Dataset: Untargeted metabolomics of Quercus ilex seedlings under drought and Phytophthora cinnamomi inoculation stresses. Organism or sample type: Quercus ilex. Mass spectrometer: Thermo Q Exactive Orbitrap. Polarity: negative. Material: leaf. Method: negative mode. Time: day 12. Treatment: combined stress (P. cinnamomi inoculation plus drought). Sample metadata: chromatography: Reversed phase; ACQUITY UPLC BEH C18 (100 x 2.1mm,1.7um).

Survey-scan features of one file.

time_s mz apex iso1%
716 383.353 5.8e5 -
717 408.303 4.1e5 -
717 581.300 3.5e5 -
718 110.976 3.5e6 -
719 491.359 4.1e6 34
719 559.346 1.2e6 36
719 577.276 7.3e5 -
719 854.831 6.1e5 -
719 645.264 3.6e5 -
721 447.909 5.4e5 -
725 112.982 2.2e6 -
726 381.231 1.0e6 19
727 521.913 5.9e5 -
728 110.976 3.6e6 -
729 318.952 5.0e5 -
729 113.557 3.8e5 -
729 112.418 3.8e5 -
730 473.400 2.8e6 31
730 587.393 8.6e5 34
731 131.944 1.5e6 -
731 110.976 3.6e6 -
731 112.981 2.4e6 -
735 922.819 3.6e5 -
735 582.880 3.3e6 -
735 650.868 2.4e6 -
735 112.982 2.2e6 -
735 498.916 6.8e5 -
735 417.210 4.6e5 27
736 425.258 4.9e5 -
737 78.959 2.8e6 -
738 110.976 3.8e6 -
740 752.820 6.5e5 -
740 323.917 3.7e5 -
740 950.764 4.1e5 -
742 259.043 3.6e5 -
743 386.939 3.7e5 -
744 583.884 4.9e5 -
745 110.976 3.8e6 -
745 647.830 3.9e5 -
746 186.939 8.3e5 -
746 473.282 3.7e5 -
747 78.959 3.0e6 -
748 112.982 2.6e6 -
751 515.896 4.9e5 -
754 294.953 1.9e6 -
754 678.815 1.0e6 -
754 548.857 7.4e5 -
755 814.790 7.6e5 -
757 113.558 4.0e5 -
758 112.982 2.5e6 -
758 656.836 5.7e5 -
760 99.006 1.2e6 -
760 876.760 3.9e5 -
761 579.843 4.0e5 -
762 300.919 4.8e5 -
762 820.806 4.4e5 -
764 684.832 7.8e5 -
764 214.934 5.1e5 -
764 662.852 4.5e5 -
764 736.804 3.7e5 -
765 588.847 1.2e6 -
765 321.210 1.0e6 18
765 545.849 5.1e5 -
766 600.829 7.5e5 -
767 232.932 4.9e5 -
769 144.999 7.9e5 -
769 368.906 4.4e5 -
770 526.876 2.3e6 10
770 352.903 1.2e6 -
770 746.803 9.7e5 -
770 616.845 9.2e5 -
770 668.817 5.6e5 -
770 882.777 5.3e5 -
770 458.889 3.5e6 8
770 610.827 8.0e5 -
770 113.557 4.2e5 -
771 594.864 1.2e6 -
771 532.842 8.2e5 -
772 226.966 3.9e6 12
772 442.873 1.0e6 -
772 510.860 5.5e5 -
773 300.932 2.4e6 -
773 368.919 4.0e5 -
774 112.982 2.9e6 -
774 542.839 7.4e5 -
775 374.885 1.2e6 -
775 159.979 1.1e6 -
776 527.446 2.8e6 44
776 284.916 2.1e6 -
777 306.898 8.1e5 -
777 210.950 4.0e5 -
778 464.854 8.2e5 -
778 112.982 2.8e6 -
778 86.986 5.6e5 -
778 662.800 5.1e5 -
778 780.826 4.8e5 -
779 526.825 7.3e5 -
779 194.924 3.8e5 -
780 520.859 1.8e6 -
780 458.837 7.3e5 -
